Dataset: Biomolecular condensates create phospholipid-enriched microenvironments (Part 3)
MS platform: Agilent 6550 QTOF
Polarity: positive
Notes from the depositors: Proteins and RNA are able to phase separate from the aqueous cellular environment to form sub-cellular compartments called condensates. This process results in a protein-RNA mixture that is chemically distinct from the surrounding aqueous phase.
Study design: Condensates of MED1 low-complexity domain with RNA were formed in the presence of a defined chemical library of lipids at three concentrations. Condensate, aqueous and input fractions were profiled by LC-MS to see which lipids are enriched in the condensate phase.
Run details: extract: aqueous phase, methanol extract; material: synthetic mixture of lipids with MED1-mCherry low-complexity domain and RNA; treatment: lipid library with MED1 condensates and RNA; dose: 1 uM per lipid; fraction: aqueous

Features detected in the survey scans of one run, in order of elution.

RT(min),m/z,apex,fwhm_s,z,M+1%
18.70,289.214,2.3e3,11,-,-
18.70,257.076,2.2e3,7,-,-
18.72,257.176,6.9e3,75,-,-
18.72,285.241,4.5e3,43,-,-
18.72,357.273,3.8e3,92,-,-
18.72,109.101,3.7e3,72,-,-
18.72,318.916,3.5e3,9,-,-
18.72,239.089,3.0e3,56,-,-
18.73,335.127,4.8e3,17,-,-
18.73,391.284,4.7e3,104,-,-
18.73,183.102,3.9e3,60,-,-
18.73,184.144,3.9e3,99,-,-
18.73,336.928,3.5e3,79,-,-
18.73,129.101,3.1e3,91,-,-
18.73,365.247,2.5e3,10,-,-
18.73,273.109,2.4e3,17,-,-
18.73,387.284,2.3e3,19,-,-
18.75,209.079,1.2e4,118,-,-
18.75,119.086,9.0e3,50,-,-
18.75,321.240,5.2e3,88,-,-
18.75,339.225,5.0e3,102,-,-
18.75,297.278,4.1e3,102,-,-
18.75,395.255,4.0e3,30,-,-
18.75,354.241,3.7e3,26,-,-
18.75,321.274,3.2e3,27,-,-
18.75,175.111,2.6e3,22,-,-
18.75,198.983,2.3e3,11,-,-
18.77,303.198,7.3e3,69,-,-
18.77,198.159,7.1e3,85,-,-
18.77,195.102,6.0e3,110,-,-
18.77,259.199,5.2e3,33,-,-
18.77,341.275,4.9e3,19,-,-
18.77,289.249,4.5e3,15,-,-
18.77,345.201,3.4e3,22,-,-
18.77,359.239,2.9e3,10,-,-
18.78,249.184,9.2e3,153,-,-
18.78,141.091,5.9e3,78,-,-
18.78,275.126,3.7e3,80,-,-
18.78,195.137,3.3e3,92,-,-
18.78,229.145,3.3e3,9,-,-
18.78,253.216,3.2e3,90,-,-
18.78,401.207,3.0e3,7,-,-
18.78,349.234,3.0e3,89,-,-
18.78,675.467,2.8e3,48,-,-
18.80,269.209,1.2e4,147,-,-
18.80,259.166,4.0e3,20,-,-
18.80,386.260,3.2e3,95,-,-
18.80,1009.170,2.7e3,52,-,-
18.80,253.245,2.3e3,15,-,-
18.82,313.145,4.3e3,88,-,-
18.82,253.178,3.9e3,98,-,-
18.82,400.254,3.2e3,30,-,-
18.83,331.151,8.3e3,110,-,-
18.83,355.292,5.0e3,99,-,-
18.83,327.079,3.3e3,92,-,-
18.85,223.095,8.8e3,121,-,-
18.85,322.914,6.7e3,98,-,-
18.85,213.185,6.6e3,129,-,-
18.85,747.479,5.1e3,112,-,-
18.85,321.315,4.9e3,102,-,-
18.87,239.126,6.5e3,117,-,-
18.87,261.242,5.3e3,109,-,-
18.87,205.159,4.4e3,101,-,-
18.88,171.138,6.9e3,53,-,-
18.88,169.087,5.9e3,66,-,-
18.88,213.148,5.5e3,29,-,-
18.88,287.234,5.1e3,19,-,-
18.91,143.117,6.3e3,49,-,-
18.93,309.041,1.0e4,149,-,-
18.93,338.342,5.5e3,41,-,-
18.93,304.900,5.4e3,90,-,-
18.96,215.128,9.6e3,204,-,-
18.96,279.268,5.6e3,55,-,-
18.98,163.075,5.9e3,55,-,-
19.00,205.086,7.3e3,142,-,-
19.03,411.286,6.1e3,126,-,-
19.05,269.247,7.5e3,54,-,-
19.08,342.227,7.4e3,63,-,-
19.10,412.281,9.9e3,82,-,-
19.11,328.112,2.0e4,82,-,-
19.11,381.239,9.3e3,198,-,-
19.11,255.232,7.6e3,134,-,-
19.20,241.216,7.6e3,157,-,-
19.21,119.087,7.2e3,7,-,-
19.28,269.174,7.5e3,49,-,-
19.31,267.158,8.9e3,221,-,-
19.36,345.117,2.0e4,81,-,-
19.36,379.182,1.2e4,91,-,-
19.38,420.332,7.8e3,95,-,-
19.38,313.195,7.7e3,34,-,-
19.41,331.188,8.8e3,7,-,-
19.45,332.103,1.3e4,86,-,-
19.45,177.088,8.3e3,45,-,-
19.46,309.170,8.3e3,63,-,-
19.49,121.051,9.2e3,27,-,-
19.51,227.200,7.8e3,7,-,-
19.51,342.226,7.5e3,7,-,-
19.54,138.091,1.6e4,293,-,-
19.54,407.073,1.1e4,68,-,-
19.61,323.185,8.6e3,44,-,-
19.61,420.332,8.4e3,46,-,-
19.61,257.176,8.0e3,30,-,-
19.66,342.226,7.2e3,21,-,-
19.73,341.198,7.9e3,7,-,-
19.79,285.170,7.2e3,11,-,-
19.82,327.209,1.2e4,164,-,-
19.88,291.266,9.1e3,154,-,-
19.89,163.039,6.6e3,8,-,-
19.91,269.174,7.2e3,16,-,-
19.94,236.172,6.7e3,13,-,-
20.11,165.054,8.7e3,28,-,-
20.17,265.179,9.4e3,195,-,-
20.24,169.086,9.0e3,50,-,-
20.27,249.184,9.3e3,48,-,-
20.27,165.054,9.1e3,10,-,-
20.37,265.180,8.2e3,5,-,-
20.39,385.091,1.4e4,160,-,-
20.55,328.212,9.4e3,151,-,-
21.13,165.054,9.8e3,19,-,-
21.15,328.212,9.5e3,21,-,-
21.20,461.358,1.4e4,258,-,-
21.20,257.175,9.9e3,14,-,-
21.20,171.135,8.8e3,7,-,-
21.30,327.210,1.0e4,16,-,-
21.36,257.176,1.0e4,8,-,-
21.78,379.182,1.5e4,123,-,-
22.01,249.221,1.2e4,267,-,-
22.07,171.134,1.1e4,16,-,-
22.32,132.065,1.9e4,329,-,-
22.49,299.161,1.1e4,13,-,-
22.65,249.220,1.1e4,6,-,-
22.84,513.945,1.4e4,124,-,-
22.89,427.280,1.3e4,287,-,-
22.92,267.158,1.2e4,46,-,-
22.93,306.129,2.5e4,307,-,-
22.93,315.982,1.2e4,15,-,-
23.03,327.998,2.8e4,151,-,-
23.05,328.212,1.4e4,82,-,-
23.05,381.238,1.3e4,168,-,-
23.05,249.219,1.1e4,4,-,-
23.05,367.256,1.1e4,11,-,-
23.12,399.249,2.4e4,428,-,-
23.12,327.204,1.3e4,46,-,-
23.13,209.153,1.6e4,308,-,-
23.15,332.953,1.4e4,52,-,-
23.15,163.037,1.2e4,14,-,-
23.17,315.982,1.2e4,13,-,-
23.18,239.159,1.9e4,10,-,-
23.18,314.984,1.9e4,160,-,-
23.22,312.986,2.7e4,138,-,-
23.22,367.222,2.5e4,436,-,-
23.22,239.163,2.0e4,112,-,-
23.23,249.107,2.5e4,42,-,-
23.28,353.239,2.8e4,342,-,-
23.33,327.205,1.4e4,11,-,-
23.36,263.236,1.6e4,320,-,-
23.43,171.133,1.4e4,85,-,-
23.51,236.005,1.5e4,44,-,-
23.56,323.134,3.2e4,332,-,-
23.58,328.211,1.4e4,16,-,-
23.63,239.160,2.2e4,23,-,-
23.63,344.113,1.4e4,17,-,-
23.68,239.158,2.0e4,5,-,-
23.84,357.990,1.6e4,180,-,-
23.89,236.005,1.4e4,17,-,-
24.11,461.357,1.2e4,10,-,-
24.13,249.107,3.8e4,132,-,-
24.27,236.005,1.2e4,15,-,-
24.29,327.210,1.3e4,6,-,-
24.52,295.101,2.8e4,92,-,-
24.56,107.047,1.2e4,10,-,-
24.59,236.094,1.3e4,72,-,-
24.62,239.161,2.1e4,59,-,-
24.85,296.216,1.9e4,154,-,-
24.87,267.122,1.8e4,409,-,-
24.87,317.079,1.5e4,10,-,-
24.89,219.171,1.1e4,22,-,-
24.94,255.157,9.5e3,14,-,-
24.95,269.246,8.8e3,4,-,-
24.99,352.154,1.2e4,83,-,-
25.02,227.157,1.2e4,30,-,-
25.09,269.138,2.1e4,425,-,-
25.09,367.171,1.1e4,63,-,-
25.14,235.129,1.5e4,15,-,-
25.15,219.101,7.4e3,26,-,-
25.17,328.211,1.6e4,115,-,-
25.17,227.158,1.3e4,10,-,-
25.20,282.277,1.2e4,31,-,-
25.20,275.233,6.3e3,8,-,-
25.22,219.170,1.2e4,13,-,-
25.23,327.208,1.6e4,47,-,-
25.25,368.226,5.8e3,41,-,-
25.27,255.122,1.8e4,403,-,-
25.27,327.204,1.6e4,7,-,-
25.27,163.037,1.5e4,84,-,-
25.27,205.084,1.4e4,74,-,-
25.27,292.197,8.6e3,48,-,-
25.27,253.212,6.7e3,11,-,-
25.27,253.176,6.4e3,40,-,-
25.27,281.245,6.0e3,6,-,-
